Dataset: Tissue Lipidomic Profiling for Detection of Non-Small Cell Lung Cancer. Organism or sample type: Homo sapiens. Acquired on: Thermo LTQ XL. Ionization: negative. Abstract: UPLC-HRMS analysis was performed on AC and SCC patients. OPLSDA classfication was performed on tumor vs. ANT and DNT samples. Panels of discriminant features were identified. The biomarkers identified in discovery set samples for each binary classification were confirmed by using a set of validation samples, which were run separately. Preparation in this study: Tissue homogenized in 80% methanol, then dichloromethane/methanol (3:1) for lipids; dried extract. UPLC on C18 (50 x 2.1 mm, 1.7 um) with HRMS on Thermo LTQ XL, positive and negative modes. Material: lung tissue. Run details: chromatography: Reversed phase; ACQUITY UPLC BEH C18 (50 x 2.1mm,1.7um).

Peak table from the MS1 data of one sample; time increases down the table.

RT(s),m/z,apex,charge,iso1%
28,293.0493,8.9e6,-,-
28,377.0859,2.7e6,1,17
28,273.0383,1.8e6,-,-
28,539.1389,1.8e6,-,-
28,217.0480,1.4e6,-,-
28,330.0470,1.2e6,-,-
28,245.0430,1.0e6,-,-
28,549.1676,8.4e5,-,-
28,308.0990,7.3e5,-,-
30,112.9843,6.3e7,1,2
30,248.9604,6.1e7,1,5
30,124.0061,2.8e7,-,-
30,267.0736,7.5e6,-,-
30,215.0324,7.3e6,-,-
30,154.9727,5.9e6,-,-
30,180.9722,5.8e6,-,-
30,195.0244,5.7e6,-,-
30,152.9771,5.4e6,-,-
30,243.0621,2.9e6,1,10
30,179.0553,2.7e6,1,9
30,183.9623,1.7e6,-,-
30,238.9314,1.6e6,-,-
30,137.0230,1.5e6,-,-
30,127.0364,1.0e6,-,-
30,203.0199,9.7e5,-,-
30,161.0445,9.7e5,-,-
30,306.1171,9.2e5,-,-
30,204.0039,8.9e5,-,-
30,322.8933,7.5e5,-,-
30,230.8996,7.1e5,-,-
30,292.8070,6.7e5,-,-
30,304.8329,6.5e5,-,-
30,286.8615,6.2e5,-,-
30,312.8645,6.1e5,-,-
30,294.8038,5.9e5,-,-
30,541.1363,5.8e5,-,-
30,373.8134,5.8e5,-,-
30,431.1410,5.7e5,-,-
30,298.8875,5.7e5,-,-
31,224.9990,3.3e7,1,5
31,135.0301,1.4e7,1,6
31,187.0412,8.8e6,-,-
31,269.0879,6.5e6,1,11
31,146.9820,6.0e6,-,-
31,131.0114,4.4e6,-,-
31,171.0630,3.9e6,1,6
31,128.0341,2.9e6,-,-
31,167.0201,2.9e6,1,7
31,236.0209,2.6e6,-,-
31,129.0158,2.6e6,-,-
31,151.0251,2.4e6,-,-
31,102.9554,2.4e6,-,-
31,186.0448,2.2e6,-,-
31,148.9790,2.0e6,-,-
31,168.0268,1.8e6,-,-
31,333.0944,1.4e6,-,-
31,173.0083,1.2e6,-,-
31,225.9862,1.2e6,-,-
31,241.9602,1.1e6,-,-
31,104.9525,1.0e6,-,-
31,162.9560,9.4e5,-,-
31,292.9868,9.4e5,-,-
31,228.9026,9.1e5,-,-
31,310.1146,8.4e5,-,-
31,282.9580,7.8e5,-,-
31,197.9393,7.7e5,-,-
31,192.9892,7.4e5,-,-
31,257.0755,6.7e5,-,-
31,347.0598,6.4e5,-,-
31,360.9746,5.9e5,-,-
31,172.9404,5.9e5,-,-
31,302.8356,5.8e5,-,-
32,201.0375,2.2e7,1,7
32,157.0108,1.2e7,1,6
32,191.9941,2.2e6,-,-
32,272.9994,1.9e6,-,-
32,230.0642,1.6e6,-,-
32,249.0381,1.2e6,-,-
32,172.9849,1.2e6,-,-
32,213.0488,8.7e5,-,-
32,263.0409,8.4e5,-,-
32,121.0282,6.6e5,-,-
32,108.9006,6.1e5,-,-
33,146.0448,5.7e6,1,6
33,137.0232,3.5e6,1,9
33,111.0187,1.7e6,-,-
33,132.0290,1.5e6,-,-
33,139.9834,1.5e6,-,-
33,217.0116,1.2e6,-,-
33,505.1860,1.1e6,1,32
33,130.0861,1.0e6,-,-
33,254.9056,1.0e6,-,-
33,236.0149,9.8e5,-,-
33,164.0707,9.1e5,-,-
33,186.0380,6.0e5,-,-
33,131.0450,5.9e5,-,-
33,172.0218,5.9e5,-,-
33,248.0537,5.9e5,-,-
33,118.9294,5.7e5,-,-
33,332.9221,5.6e5,-,-
